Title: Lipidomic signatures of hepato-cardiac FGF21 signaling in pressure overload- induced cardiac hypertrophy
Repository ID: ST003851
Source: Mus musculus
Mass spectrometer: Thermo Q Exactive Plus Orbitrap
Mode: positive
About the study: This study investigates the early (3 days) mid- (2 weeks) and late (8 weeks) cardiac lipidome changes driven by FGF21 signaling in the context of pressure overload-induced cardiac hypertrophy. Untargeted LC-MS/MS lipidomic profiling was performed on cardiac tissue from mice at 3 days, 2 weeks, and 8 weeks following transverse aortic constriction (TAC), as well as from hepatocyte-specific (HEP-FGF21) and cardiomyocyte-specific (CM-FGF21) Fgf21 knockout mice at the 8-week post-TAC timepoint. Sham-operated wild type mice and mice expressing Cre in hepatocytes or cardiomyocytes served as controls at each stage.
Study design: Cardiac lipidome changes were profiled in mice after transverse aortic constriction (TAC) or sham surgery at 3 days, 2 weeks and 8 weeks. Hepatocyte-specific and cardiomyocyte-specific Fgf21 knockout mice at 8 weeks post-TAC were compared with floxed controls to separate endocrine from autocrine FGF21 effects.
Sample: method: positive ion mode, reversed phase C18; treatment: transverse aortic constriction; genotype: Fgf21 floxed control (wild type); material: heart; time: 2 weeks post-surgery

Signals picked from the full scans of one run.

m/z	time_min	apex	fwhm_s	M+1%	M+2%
850.6306	11.72	1.3e6	15	53	-
661.5592	11.72	4.1e5	14	20	-
175.1227	11.72	1.2e5	92	-	-
172.1887	11.72	1.1e5	165	-	-
1244.8732	11.72	7.6e4	6	96	-
337.2727	11.73	7.0e4	17	-	-
786.6424	11.75	1.8e6	11	40	-
933.7716	11.75	1.7e5	25	-	-
789.3357	11.75	1.3e5	15	-	-
748.5294	11.75	9.6e4	12	-	-
808.0898	11.75	8.8e4	24	-	-
1209.3956	11.75	7.4e4	15	-	-
826.6301	11.76	1.3e6	16	50	16
171.1852	11.76	6.1e5	7	-	-
197.2778	11.76	2.9e5	17	-	-
856.6402	11.76	2.5e5	14	-	-
799.6054	11.76	2.0e5	19	-	-
572.7342	11.76	1.8e5	17	55	-
817.0740	11.76	1.8e5	15	91	-
587.5391	11.76	1.6e5	14	-	-
542.1735	11.76	1.4e5	8	-	-
197.2751	11.76	1.2e5	17	-	-
875.7186	11.76	1.0e5	4	-	-
339.2885	11.76	9.8e4	13	-	-
889.7344	11.76	8.6e4	16	-	-
1212.8849	11.76	8.4e4	10	-	-
172.1523	11.76	7.9e4	188	-	-
787.5897	11.76	7.5e4	7	-	-
226.1197	11.76	7.2e4	19	-	-
807.6322	11.77	7.6e5	25	-	-
1211.3800	11.77	2.2e5	13	-	-
858.0935	11.77	1.5e5	12	-	-
787.8802	11.77	1.3e5	10	-	-
905.6927	11.77	1.2e5	24	62	-
1203.4213	11.77	8.7e4	18	-	-
542.3733	11.77	8.3e4	8	-	-
780.5540	11.77	8.1e4	20	-	-
832.6514	11.79	3.6e5	34	-	-
195.1223	11.79	1.6e5	6	-	-
1209.8992	11.79	1.5e5	13	-	-
1205.4053	11.79	1.4e5	16	-	-
809.6394	11.79	1.1e5	19	-	-
835.5850	11.79	8.7e4	16	-	-
1201.8950	11.79	7.2e4	13	-	-
183.0779	11.79	7.0e4	80	-	-
790.5730	11.80	1.9e6	12	-	-
766.5758	11.80	4.4e5	13	35	-
1245.3734	11.80	1.4e5	6	-	-
428.8240	11.80	1.2e5	10	-	-
823.6064	11.80	8.3e4	14	-	-
717.5903	11.80	8.1e4	5	-	-
1210.8783	11.82	1.7e5	17	93	-
857.6444	11.82	1.2e5	8	-	-
1203.9219	11.82	1.0e5	13	-	-
298.1855	11.82	7.8e4	156	-	-
734.6059	11.83	4.0e5	22	54	-
808.6355	11.83	3.6e5	22	-	-
1204.9038	11.83	2.1e5	24	-	-
891.5374	11.83	1.4e5	34	-	-
1193.9117	11.83	1.2e5	10	73	-
602.5863	11.83	1.2e5	14	47	-
816.5901	11.83	9.5e4	10	-	-
812.5543	11.83	9.1e4	11	-	-
482.2661	11.83	8.7e4	14	-	-
791.5755	11.84	1.2e6	12	31	10
550.6276	11.84	2.9e5	15	38	-
1212.3829	11.84	1.3e5	13	-	-
818.0749	11.84	1.2e5	14	-	-
767.6442	11.84	8.3e4	14	-	-
416.2486	11.84	8.0e4	163	-	-
800.1042	11.85	2.0e5	12	-	-
773.5899	11.85	9.5e4	15	-	-
787.8878	11.85	8.9e4	11	-	-
806.6021	11.85	8.3e4	3	-	-
890.5400	11.85	7.5e4	18	-	-
1204.3993	11.89	1.8e5	15	-	-
879.5882	11.89	8.3e4	45	-	-
811.0961	11.90	1.9e5	29	-	-
300.2012	11.90	1.5e5	178	-	-
892.5407	11.90	7.7e4	35	-	-
751.8434	11.91	9.2e4	29	143	-
847.6719	11.92	1.1e6	37	-	-
1240.3607	11.92	7.8e4	14	92	-
826.5712	11.94	5.0e5	41	51	15
818.5647	11.94	2.8e5	14	52	-
921.7249	11.94	1.4e5	37	-	-
655.5655	11.94	8.3e4	13	54	-
845.6067	11.94	7.7e4	23	-	-
883.6866	11.94	7.4e4	11	-	-
566.5503	11.95	1.7e6	11	41	9
548.5397	11.95	9.2e5	12	37	7
686.5715	11.95	5.2e5	14	44	13
846.5995	11.95	4.1e5	12	-	-
770.5703	11.97	6.5e5	13	50	13
164.1432	11.97	4.4e5	96	-	-
588.5321	11.97	1.4e5	10	-	-
653.6559	11.97	1.3e5	10	53	-
667.6706	11.97	9.6e4	10	-	-
195.1224	11.98	1.5e5	6	-	-
922.7298	11.98	8.8e4	15	-	-
564.6347	11.98	8.3e4	16	-	-
818.5880	11.98	7.9e4	48	-	-
847.6035	12.00	2.1e5	12	-	-
610.5881	12.00	7.2e4	7	-	-
848.6738	12.02	2.6e5	40	26	-
844.6045	12.02	1.2e5	38	-	-
878.5856	12.03	1.2e5	27	-	-
724.5644	12.03	9.2e4	17	-	-
823.6398	12.05	1.1e5	23	-	-
842.5666	12.06	3.7e5	12	49	-
195.1225	12.06	1.6e5	4	-	-
813.6030	12.06	7.6e4	20	-	-
781.6199	12.08	1.1e5	31	62	-
896.6844	12.09	1.3e5	18	-	-
716.5599	12.09	9.2e4	18	-	-
638.5720	12.10	1.2e5	13	-	-
575.5036	12.10	1.2e5	11	42	-
896.5795	12.10	8.3e4	31	-	-
337.2730	12.12	1.6e5	12	-	-
615.4960	12.13	8.4e5	9	42	9
313.2732	12.13	2.3e5	14	21	-
861.6172	12.13	1.7e5	15	-	-
195.1225	12.13	1.5e5	4	-	-
841.6412	12.13	1.5e5	12	-	-
760.6223	12.13	9.6e4	38	-	-
631.4697	12.14	1.7e5	10	51	-
895.5758	12.14	1.7e5	32	-	-
834.6540	12.14	1.5e5	25	27	-
652.5877	12.14	7.6e4	8	-	-
639.5755	12.14	7.3e4	11	-	-
723.5107	12.14	7.2e4	11	-	-
860.6135	12.17	2.6e5	16	-	-
897.6880	12.17	7.1e4	15	-	-
195.1225	12.19	1.5e5	4	-	-
513.8425	12.20	1.4e5	89	-	-
864.6473	12.21	1.6e6	24	52	-
730.5753	12.24	1.3e6	15	45	10
804.5903	12.24	3.1e5	16	55	-
742.5364	12.24	1.8e5	13	51	-
798.6370	12.24	1.3e5	38	57	-
886.6294	12.24	9.4e4	24	61	-
836.6137	12.26	1.2e6	41	46	-
872.6848	12.26	4.4e5	18	-	-
852.5875	12.26	1.1e5	21	57	-
818.6426	12.29	8.3e4	38	-	-
921.5916	12.29	7.9e4	22	-	-
162.1275	12.29	7.3e4	93	-	-
873.6881	12.30	2.1e5	19	-	-
823.6056	12.30	1.2e5	18	-	-
178.1225	12.35	1.9e5	221	-	-
195.1225	12.37	1.5e5	4	-	-
778.5757	12.38	1.9e6	14	48	-
800.5566	12.38	2.1e5	14	49	-
678.6032	12.44	2.2e5	10	44	-
339.2888	12.44	1.4e5	13	-	-
601.5191	12.44	1.2e5	12	41	-
663.5658	12.44	7.1e4	6	-	-
641.5117	12.46	1.6e6	10	41	9
657.4854	12.46	3.6e5	11	47	-
795.6354	12.46	2.7e5	16	50	-
664.5875	12.46	2.5e5	11	46	-
720.6501	12.46	1.3e5	10	48	-
460.2686	12.46	1.2e5	70	-	-
778.6166	12.47	4.5e5	11	45	16
792.5909	12.47	2.0e5	18	50	-
337.2730	12.47	1.5e5	13	-	-
738.6245	12.47	1.4e5	13	55	-
619.5295	12.47	1.2e5	11	39	-
1233.0709	12.47	8.1e4	8	99	-
679.6714	12.48	6.1e5	10	42	12
651.6399	12.48	2.3e5	10	43	-
614.5483	12.50	1.0e6	10	39	7
650.6196	12.50	9.0e5	11	40	9
636.6037	12.50	5.9e5	11	43	11
756.6353	12.50	5.5e5	11	50	13
693.6869	12.50	4.9e5	10	45	11
630.5220	12.50	8.8e4	10	-	-
618.5820	12.51	1.2e5	13	43	-
665.6555	12.51	8.7e4	11	-	-
754.5752	12.53	6.2e5	16	46	10
761.6537	12.56	1.9e6	17	45	11
783.6361	12.56	1.8e5	16	45	-
195.1225	12.56	1.5e5	16	-	-
808.5860	12.57	6.5e5	14	51	-
366.2481	12.58	9.7e4	80	-	-
171.1854	12.60	6.4e5	177	-	-
716.5593	12.60	1.8e5	17	45	-
364.2323	12.60	1.1e5	82	-	-
352.2324	12.60	8.8e4	60	-	-
768.5520	12.61	1.6e6	18	42	10
605.5506	12.61	2.5e5	17	41	-
833.6738	12.61	1.9e5	15	59	-
890.6629	12.61	1.6e5	21	53	-
332.2065	12.61	1.1e5	87	-	-
774.6392	12.61	7.3e4	15	-	-
1492.1307	12.63	1.7e5	11	91	47
334.2216	12.63	9.3e4	87	-	-
660.5566	12.65	1.5e5	12	-	-
872.6526	12.65	1.1e5	18	-	-
790.5340	12.66	2.6e5	18	49	-
846.6368	12.66	2.6e5	20	54	-
847.6898	12.66	1.5e5	13	48	-
825.6565	12.66	7.8e4	25	-	-
661.5598	12.69	7.1e4	9	-	-
873.6560	12.71	7.0e4	17	-	-
700.5639	12.73	1.2e5	20	47	-
774.5914	12.74	1.9e5	13	-	-
195.1226	12.74	1.4e5	14	-	-
316.2113	12.74	7.6e4	73	-	-
239.2245	12.76	7.9e4	59	-	-
225.2089	12.78	1.7e5	73	-	-
767.5788	12.78	1.7e5	16	26	-
473.2644	12.78	1.3e5	72	41	-
320.2062	12.78	1.0e5	87	-	-
1359.8490	12.79	2.8e5	13	72	-
1337.8671	12.84	1.4e5	13	80	-
211.1933	12.84	1.3e5	58	-	-
1361.8553	12.84	9.2e4	13	-	-
195.1225	12.94	1.3e5	3	-	-
855.6604	12.95	1.1e5	11	70	-
898.7281	12.95	9.4e4	11	79	-
592.5665	12.96	4.4e5	11	47	-
574.5557	12.96	2.6e5	11	38	-
818.5673	12.96	2.3e5	14	50	-
856.6811	12.96	1.6e5	12	71	-
1333.8331	12.96	1.6e5	10	78	37
793.6129	12.96	1.4e5	11	-	-
650.6198	12.96	8.3e4	8	-	-
302.1957	12.96	8.0e4	72	-	-
869.6763	12.98	1.6e5	13	62	-
1311.8510	12.98	1.1e5	9	66	-
829.6526	12.98	9.3e4	7	-	-
329.0048	12.98	7.4e4	93	-	-
636.5564	13.00	1.6e5	18	52	-
870.6970	13.00	1.4e5	10	66	-
808.6661	13.00	1.2e5	10	56	-
902.6632	13.00	9.3e4	18	66	-
912.7433	13.00	8.0e4	8	-	-
831.6945	13.01	1.7e6	11	47	14
822.6008	13.01	5.7e5	16	52	-
876.6474	13.01	5.3e5	14	53	-
696.6503	13.01	5.0e5	9	48	10
354.2844	13.01	3.1e5	216	-	-
644.5978	13.01	2.5e5	8	52	-
792.5906	13.01	2.4e5	32	47	-
853.6764	13.01	1.1e5	11	60	-
626.5873	13.01	1.1e5	6	-	-
782.6506	13.01	9.2e4	5	-	-
422.2744	13.01	7.2e4	79	-	-
813.6844	13.05	1.1e6	13	46	11
167.1541	13.05	7.5e5	194	-	-
794.5679	13.05	2.8e5	13	53	-
416.3730	13.05	8.3e4	90	-	-
805.6793	13.08	8.4e5	8	54	12
169.1697	13.08	5.6e5	98	-	-
613.6783	13.08	1.7e5	10	-	-
826.6321	13.08	7.8e4	11	-	-
420.2587	13.08	7.5e4	85	-	-
464.3216	13.08	7.3e4	61	-	-
746.6064	13.10	1.4e6	14	43	9
662.5720	13.10	5.8e5	8	-	-
623.6198	13.10	3.1e5	21	30	-
599.5033	13.10	3.0e5	15	41	-
610.6244	13.10	2.3e5	23	39	-
1204.7770	13.10	2.0e5	12	67	-
424.3627	13.10	1.9e5	33	-	-
756.5919	13.10	1.9e5	10	-	-
468.3890	13.10	1.7e5	36	-	-
512.4156	13.10	1.5e5	143	-	-
1187.7498	13.10	1.5e5	13	89	-
873.6848	13.10	1.5e5	13	-	-
540.4470	13.10	1.4e5	41	-	-
556.4417	13.10	1.3e5	24	-	-
834.6681	13.10	1.2e5	10	63	-
600.4681	13.10	9.7e4	38	-	-
502.3735	13.10	9.0e4	24	-	-
792.6266	13.10	8.1e4	13	-	-
856.5821	13.10	7.7e4	15	-	-
798.6022	13.14	8.4e5	8	-	-
742.5751	13.14	6.3e5	10	41	-
886.6930	13.14	4.1e5	14	-	-
526.4311	13.14	2.1e5	24	-	-
570.4573	13.14	1.9e5	31	-	-
849.6189	13.14	1.8e5	15	-	-
496.4203	13.14	1.5e5	31	-	-
614.4838	13.14	1.3e5	30	-	-
820.5825	13.14	1.2e5	18	-	-
584.4734	13.14	1.1e5	78	-	-
458.3472	13.14	8.1e4	23	-	-
434.2744	13.14	7.7e4	80	-	-
652.6716	13.17	1.7e6	17	41	9
825.6830	13.17	1.6e6	8	59	-
565.5665	13.17	1.5e6	17	37	10
864.6471	13.17	1.4e6	10	63	-
759.6382	13.17	1.1e6	24	45	-
666.6872	13.17	1.0e6	15	45	10
482.4047	13.17	3.2e5	22	26	-
793.5577	13.17	2.3e5	41	-	-
790.5751	13.17	2.0e5	22	45	-
864.6259	13.17	2.0e5	8	-	-
720.5907	13.17	1.9e5	28	41	-
794.6059	13.17	1.5e5	18	-	-
768.5911	13.17	1.4e5	16	-	-
394.3521	13.17	1.4e5	26	-	-
841.6331	13.17	1.2e5	17	-	-
503.3193	13.17	1.0e5	21	-	-
476.3214	13.17	1.0e5	78	-	-
326.3776	13.17	8.9e4	20	-	-
589.5664	13.17	7.9e4	15	-	-
448.3265	13.17	7.4e4	72	-	-
810.5997	13.21	1.7e6	22	49	23
860.6845	13.21	1.0e6	10	55	-
758.5700	13.21	8.9e5	38	54	-
826.5709	13.21	7.6e5	10	58	-
891.6941	13.21	6.1e5	8	-	-
818.6408	13.21	5.3e5	15	-	-
782.5702	13.21	5.2e5	32	44	-
822.6350	13.21	4.0e5	10	44	-
846.6692	13.21	4.0e5	19	42	-
905.7101	13.21	3.5e5	8	-	-
784.5866	13.21	3.2e5	27	49	-
438.3784	13.21	2.9e5	22	-	-
756.6265	13.21	2.7e5	18	46	-
794.6431	13.21	2.3e5	20	-	-
898.7008	13.21	1.0e5	14	-	-
745.5942	13.21	9.3e4	18	-	-
806.5697	13.24	1.4e6	36	51	10
821.6493	13.24	7.4e5	10	41	24
452.3941	13.24	2.2e5	24	-	-
806.6738	13.24	2.0e5	8	-	-
284.3307	13.24	1.1e5	124	-	-
777.5634	13.24	9.9e4	17	-	-
408.3679	13.24	9.4e4	29	-	-
420.2951	13.24	9.2e4	82	-	-
444.2952	13.24	7.7e4	72	-	-
384.2739	13.24	7.3e4	30	-	-
866.6629	13.27	1.4e6	18	55	15
612.5926	13.27	1.1e6	8	-	-
368.4244	13.27	7.5e5	43	27	-
734.5698	13.27	7.3e5	30	41	11
824.6135	13.27	5.8e5	24	-	-
852.6474	13.27	5.1e5	10	60	-
341.3044	13.27	4.4e5	8	-	-
568.5663	13.27	2.6e5	18	-	-
878.6634	13.27	2.5e5	12	61	-
770.6043	13.27	1.8e5	10	-	-
430.3885	13.27	1.5e5	27	-	-
836.5426	13.27	1.4e5	49	-	-
492.4043	13.27	1.4e5	20	-	-
459.4747	13.27	1.1e5	20	-	-
434.3108	13.27	8.6e4	77	-	-
338.3409	13.30	3.6e5	36	27	-
714.5805	13.30	2.4e5	12	61	-
487.5062	13.30	1.7e5	24	-	-
406.2794	13.30	1.3e5	71	-	-
722.5099	13.30	1.0e5	24	-	-
396.4557	13.30	1.0e5	31	-	-
416.3002	13.30	1.0e5	70	-	-
386.2532	13.30	7.4e4	90	-	-
501.4081	13.30	7.2e4	25	-	-
822.6003	13.34	7.8e5	6	54	-
770.6511	13.34	6.9e5	10	-	-
792.5542	13.34	3.7e5	47	-	-
478.3887	13.34	2.1e5	20	-	-
543.5690	13.34	9.6e4	27	-	-
775.6685	13.38	1.6e6	8	53	-
850.6675	13.38	1.5e6	8	52	-
718.6107	13.38	1.5e6	10	45	-
854.6625	13.38	5.4e5	8	60	-
876.6824	13.38	5.2e5	13	58	-
391.2835	13.38	4.7e5	28	28	-
371.3149	13.38	3.8e5	30	22	-
798.6375	13.38	3.3e5	11	-	-
830.5688	13.38	2.5e5	26	42	-
458.4198	13.38	9.4e4	18	-	-
832.5831	13.38	9.2e4	34	-	-
758.2215	13.41	1.8e6	8	60	-
514.5342	13.41	6.9e5	30	41	-
744.6265	13.41	5.2e5	15	46	-
890.6414	13.41	4.4e5	6	-	-
832.6193	13.41	2.3e5	19	-	-
748.5274	13.41	9.1e4	16	-	-
347.3130	13.41	8.9e4	15	-	-
209.1168	13.41	8.2e4	16	-	-
819.6922	13.45	8.8e5	8	61	-
845.7198	13.45	8.2e5	6	51	-
630.6177	13.45	5.4e5	6	-	-
313.2729	13.45	4.7e5	8	-	-
837.5453	13.45	9.6e4	19	-	-
352.3048	13.45	8.7e4	13	-	-
732.5903	13.48	1.8e6	8	43	-
339.2886	13.48	5.9e5	8	-	-
848.6823	13.48	5.2e5	13	-	-
604.6022	13.48	5.1e5	10	-	-
688.5874	13.51	1.4e6	6	-	-
839.6985	13.51	1.2e6	8	50	-
838.6282	13.51	9.1e5	10	52	-
424.4869	13.51	7.2e5	37	35	-
818.6047	13.51	3.7e5	10	-	-
872.6374	13.51	2.0e5	20	62	-
